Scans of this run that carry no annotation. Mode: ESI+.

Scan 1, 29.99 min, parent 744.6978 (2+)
m (10-30%) | 59.0606; 60.0809; 117.0698; 131.0853; 355.3000; 403.3675
s (30-100%) | 105.0698; 384.3256; 386.3410; 401.3521

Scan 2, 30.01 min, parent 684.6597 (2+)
m (10-30%) | 117.0697; 383.3893; 401.3539
s (30-100%) | 105.0698; 131.0855; 382.3868; 384.3258; 385.3291; 402.3558; 648.6375

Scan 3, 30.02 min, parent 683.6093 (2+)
m (10-30%) | 101.1154; 131.0855
s (30-100%) | 100.1120; 105.0698; 381.3836; 382.3864; 383.3904; 384.3256; 401.3517; 647.6351

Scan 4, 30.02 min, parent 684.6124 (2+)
m (10-30%) | 117.0698; 131.0855; 401.3533; 402.3564
s (30-100%) | 105.0699; 382.3870; 383.3901; 384.3255; 385.3288; 648.6396

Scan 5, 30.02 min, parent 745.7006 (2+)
m (10-30%) | 117.0699; 131.0855; 355.2986; 385.3289; 665.6000
s (30-100%) | 105.0697; 384.3256; 386.3408; 387.3446; 401.3524

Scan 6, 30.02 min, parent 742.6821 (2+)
m (10-30%) | 74.0964; 117.0697; 131.0853; 355.2995; 403.3682
s (30-100%) | 58.0653; 105.0699; 384.3251; 386.3414; 401.3534

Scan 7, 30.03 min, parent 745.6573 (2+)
m (10-30%) | 131.0859; 355.2996; 385.3284; 402.3560; 665.5966
s (30-100%) | 105.0698; 384.3257; 386.3416; 387.3448; 401.3528

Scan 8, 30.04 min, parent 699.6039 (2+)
m (10-30%) | 117.0699; 122.0962; 131.0856; 382.3096; 399.3369; 400.3639; 417.3455
s (30-100%) | 105.0698; 384.3254; 401.3516

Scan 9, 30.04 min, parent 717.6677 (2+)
m (10-30%) | 131.0853; 372.3249; 382.3102; 385.3293; 386.3427; 417.3467
s (30-100%) | 105.0697; 384.3256; 387.3441; 401.3519

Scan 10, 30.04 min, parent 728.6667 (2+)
w (0-10%) | 100.1119; 145.1012; 665.5967
m (10-30%) | 117.0696; 131.0850; 355.2993
s (30-100%) | 105.0697; 384.3260; 386.3419; 401.3529

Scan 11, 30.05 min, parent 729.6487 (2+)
m (10-30%) | 117.0696; 145.1011; 355.3004
s (30-100%) | 105.0697; 131.0854; 384.3254; 386.3415; 401.3520; 412.3567; 429.3830

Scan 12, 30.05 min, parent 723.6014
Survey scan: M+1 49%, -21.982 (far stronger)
w (0-10%) | 59.0494; 59.0605; 60.0809; 271.0030; 272.1337; 488.8202; 495.2675
s (30-100%) | 723.5991

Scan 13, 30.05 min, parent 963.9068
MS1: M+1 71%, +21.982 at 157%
w (0-10%) | 117.1382; 420.7145
m (10-30%) | 364.3569
s (30-100%) | 100.1120; 381.3832; 645.6287

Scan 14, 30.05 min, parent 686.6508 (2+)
m (10-30%) | 106.0732; 131.0853; 401.3531; 402.3554; 404.3711
s (30-100%) | 105.0698; 384.3256; 385.3289; 386.3412; 387.3447

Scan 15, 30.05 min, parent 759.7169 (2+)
w (0-10%) | 58.0653; 387.3421; 401.3521
m (10-30%) | 105.0696; 384.3243; 385.3283; 414.3737; 415.3755
s (30-100%) | 59.0606; 74.0964

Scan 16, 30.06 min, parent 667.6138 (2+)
m (10-30%) | 381.3846; 382.3865; 383.3927; 385.4057
s (30-100%) | 100.1120; 105.0698; 384.3257; 384.4018; 386.3413; 649.6523

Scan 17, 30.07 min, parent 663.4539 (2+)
w (0-10%) | 57.0700; 607.3880
m (10-30%) | 364.3551; 383.1391; 645.6318
s (30-100%) | 100.1120; 381.3833; 439.2027; 495.2656; 551.3271

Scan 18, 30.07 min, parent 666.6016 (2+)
m (10-30%) | 101.1153; 117.1385; 365.3595; 367.3755
s (30-100%) | 100.1120; 381.3833; 382.3865; 383.3987; 384.4022; 648.6472

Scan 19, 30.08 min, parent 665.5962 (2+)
w (0-10%) | 83.0854; 95.0853; 384.3262
m (10-30%) | 117.1384; 364.3567; 366.3723
s (30-100%) | 100.1119; 381.3834; 383.3988; 647.6449

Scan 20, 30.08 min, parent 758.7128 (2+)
w (0-10%) | 58.0652; 131.0854; 355.2996; 431.3978
m (10-30%) | 105.0699; 386.3399; 401.3520
s (30-100%) | 74.0964; 384.3254; 414.3717

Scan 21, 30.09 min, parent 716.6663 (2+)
w (0-10%) | 117.0701; 122.0962; 355.2998
m (10-30%) | 131.0853; 358.3091; 401.3524; 403.3684
s (30-100%) | 105.0698; 384.3256; 386.3408

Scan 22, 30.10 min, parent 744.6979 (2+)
w (0-10%) | 122.0967; 667.6057
m (10-30%) | 59.0605; 60.0809; 131.0857; 401.3525; 403.3674
s (30-100%) | 105.0698; 384.3259; 386.3412

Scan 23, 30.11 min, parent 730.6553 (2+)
w (0-10%) | 117.0696; 122.0962; 131.0853; 355.2987; 667.6119
m (10-30%) | 401.3517; 403.3676
s (30-100%) | 105.0697; 384.3254; 386.3409

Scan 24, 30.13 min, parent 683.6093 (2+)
m (10-30%) | 117.0699; 131.0855; 401.3517
s (30-100%) | 100.1120; 105.0698; 381.3836; 382.3869; 383.3900; 384.3255; 647.6345

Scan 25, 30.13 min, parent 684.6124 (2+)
m (10-30%) | 100.1118; 401.3544; 402.3552
s (30-100%) | 105.0698; 131.0854; 382.3863; 383.3899; 384.3257; 385.3289; 648.6409

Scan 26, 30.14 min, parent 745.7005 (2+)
m (10-30%) | 131.0856; 355.2986; 402.3576; 665.5957
s (30-100%) | 105.0698; 384.3255; 385.3284; 386.3407; 387.3443; 401.3524

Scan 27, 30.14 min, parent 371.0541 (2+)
w (0-10%) | 57.0700; 71.0856; 268.9490; 310.9960
m (10-30%) | 101.0596; 111.0440; 147.0651
s (30-100%) | 116.9679; 129.0545; 195.0360

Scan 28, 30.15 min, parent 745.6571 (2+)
m (10-30%) | 131.0854; 355.2983; 385.3287; 402.3548; 665.5944
s (30-100%) | 105.0699; 384.3254; 386.3410; 387.3440; 401.3523

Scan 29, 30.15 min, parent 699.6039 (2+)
m (10-30%) | 117.0698; 122.0962; 131.0858; 399.3360; 400.3637; 417.3444
s (30-100%) | 105.0698; 382.3104; 384.3253; 401.3515

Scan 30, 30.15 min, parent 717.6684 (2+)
m (10-30%) | 117.0697; 131.0856; 372.3256; 385.3286; 386.3402; 387.3446; 417.3467
s (30-100%) | 105.0698; 384.3255; 401.3518

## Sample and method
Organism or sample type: Homo sapiens
MS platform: Thermo Q Exactive Orbitrap
Material: lung cancer cells
Time: 24 hours
Genotype: wild type
Method: reversed phase C30, positive mode
Strain: A549
Sample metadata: treatment: 10pc FBS and [U-13C6] glucose
Title: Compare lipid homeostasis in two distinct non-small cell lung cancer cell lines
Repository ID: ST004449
